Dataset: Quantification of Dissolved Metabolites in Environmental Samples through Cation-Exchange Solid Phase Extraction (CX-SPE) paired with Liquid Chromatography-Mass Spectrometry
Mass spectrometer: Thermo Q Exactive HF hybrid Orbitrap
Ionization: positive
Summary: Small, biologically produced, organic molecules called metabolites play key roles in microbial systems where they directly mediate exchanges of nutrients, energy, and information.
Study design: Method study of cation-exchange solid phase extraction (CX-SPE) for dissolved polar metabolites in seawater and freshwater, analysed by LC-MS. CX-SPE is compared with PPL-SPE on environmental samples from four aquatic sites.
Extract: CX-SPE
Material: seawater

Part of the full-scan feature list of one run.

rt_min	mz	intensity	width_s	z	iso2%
15.17	166.916	4.2e4	41	-	-
15.17	262.872	2.2e4	46	-	-
15.17	355.934	1.4e4	20	-	-
15.17	517.939	1.3e4	17	-	-
15.18	346.844	4.0e4	29	-	-
15.18	520.837	1.6e4	67	-	-
15.18	328.843	1.5e4	42	-	-
15.18	239.923	1.4e4	32	-	-
15.20	376.008	4.7e4	46	-	-
15.20	360.868	2.6e4	38	-	-
15.20	412.816	2.1e4	29	-	-
15.20	397.990	2.0e4	47	-	-
15.20	498.855	1.8e4	56	-	-
15.20	342.900	1.7e4	93	-	-
15.20	156.948	1.6e4	52	-	-
15.20	402.884	1.6e4	7	-	-
15.20	338.885	1.4e4	15	-	-
15.22	104.107	5.0e4	108	-	-
15.22	108.081	1.4e4	22	-	-
15.22	230.150	1.4e4	24	-	-
15.27	193.095	2.5e4	120	-	-
15.27	542.819	1.6e4	57	-	-
15.27	161.128	1.4e4	41	-	-
15.29	250.051	4.8e4	71	-	-
15.29	213.094	2.0e4	113	-	-
15.33	220.887	4.0e4	51	-	-
15.33	326.851	1.7e4	46	-	-
15.33	275.278	1.3e4	30	-	-
15.35	198.124	1.8e4	100	-	-
15.35	314.017	1.4e4	7	-	-
15.42	224.876	1.4e4	30	-	-
15.43	464.842	1.6e4	235	-	-
15.45	380.900	1.3e4	40	-	-
15.47	245.079	2.2e4	86	-	-
15.48	369.101	1.6e4	32	-	-
15.48	335.978	1.5e4	27	-	-
15.48	450.341	1.4e4	11	-	-
15.50	536.165	1.4e4	186	-	-
15.50	178.035	1.3e4	13	-	-
15.53	292.036	1.9e4	165	-	-
